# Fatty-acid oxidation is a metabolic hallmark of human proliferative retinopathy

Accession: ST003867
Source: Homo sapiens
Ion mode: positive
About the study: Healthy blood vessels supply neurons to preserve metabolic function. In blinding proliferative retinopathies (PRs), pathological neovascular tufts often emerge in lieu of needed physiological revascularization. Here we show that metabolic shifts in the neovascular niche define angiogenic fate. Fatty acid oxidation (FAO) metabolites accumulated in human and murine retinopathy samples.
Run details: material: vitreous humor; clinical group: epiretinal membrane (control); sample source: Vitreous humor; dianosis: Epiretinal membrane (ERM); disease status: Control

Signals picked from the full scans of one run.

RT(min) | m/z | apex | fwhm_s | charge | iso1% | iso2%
7.31 | 173.078 | 1.9e5 | 5 | - | - | -
7.31 | 214.141 | 1.7e5 | 5 | - | - | -
7.32 | 261.131 | 2.1e5 | 3 | - | - | -
7.32 | 723.541 | 1.7e5 | 5 | 1 | 29 | -
7.33 | 229.141 | 1.8e5 | 8 | - | - | -
7.33 | 158.971 | 1.5e5 | 7 | - | - | -
7.34 | 668.869 | 2.2e5 | 4 | - | - | -
7.34 | 193.131 | 1.9e5 | 2 | - | - | -
7.34 | 250.051 | 1.2e5 | 3 | - | - | -
7.35 | 132.003 | 1.2e6 | 6 | - | - | -
7.35 | 227.340 | 4.6e5 | 6 | - | - | -
7.35 | 70.540 | 4.3e5 | 5 | - | - | -
7.35 | 129.052 | 3.3e5 | 8 | - | - | -
7.35 | 78.094 | 3.3e5 | 5 | - | - | -
7.35 | 199.991 | 2.4e5 | 6 | - | - | -
7.35 | 239.089 | 2.3e5 | 6 | - | - | -
7.35 | 159.192 | 2.0e5 | 6 | - | - | -
7.35 | 301.141 | 1.6e5 | 4 | - | - | -
7.35 | 107.727 | 1.5e5 | 5 | - | - | -
7.35 | 226.562 | 1.5e5 | 6 | - | - | -
7.35 | 70.540 | 1.1e5 | 5 | - | - | -
7.36 | 236.071 | 1.1e6 | 6 | 1 | 13 | -
7.36 | 736.857 | 8.9e5 | 4 | 1 | 17 | -
7.36 | 771.352 | 5.3e5 | 4 | - | - | -
7.36 | 737.358 | 3.1e5 | 3 | 2 | 49 | -
7.36 | 85.648 | 2.6e5 | 5 | - | - | -
7.36 | 226.565 | 2.5e5 | 6 | - | - | -
7.36 | 93.203 | 2.1e5 | 4 | - | - | -
7.36 | 216.923 | 2.1e5 | 5 | - | - | -
7.36 | 171.099 | 1.7e5 | 4 | - | - | -
7.36 | 90.730 | 1.5e5 | 5 | - | - | -
7.36 | 362.911 | 1.4e5 | 4 | - | - | -
7.37 | 213.146 | 5.7e5 | 7 | - | - | -
7.37 | 185.115 | 5.5e5 | 8 | 1 | 9 | -
7.37 | 362.917 | 3.3e5 | 5 | - | - | -
7.39 | 180.007 | 2.3e5 | 4 | - | - | -
7.39 | 226.917 | 1.3e5 | 5 | - | - | -
7.39 | 226.990 | 1.2e5 | 7 | - | - | -
7.39 | 229.959 | 1.2e5 | 7 | - | - | -
7.40 | 405.101 | 2.0e5 | 4 | - | - | -
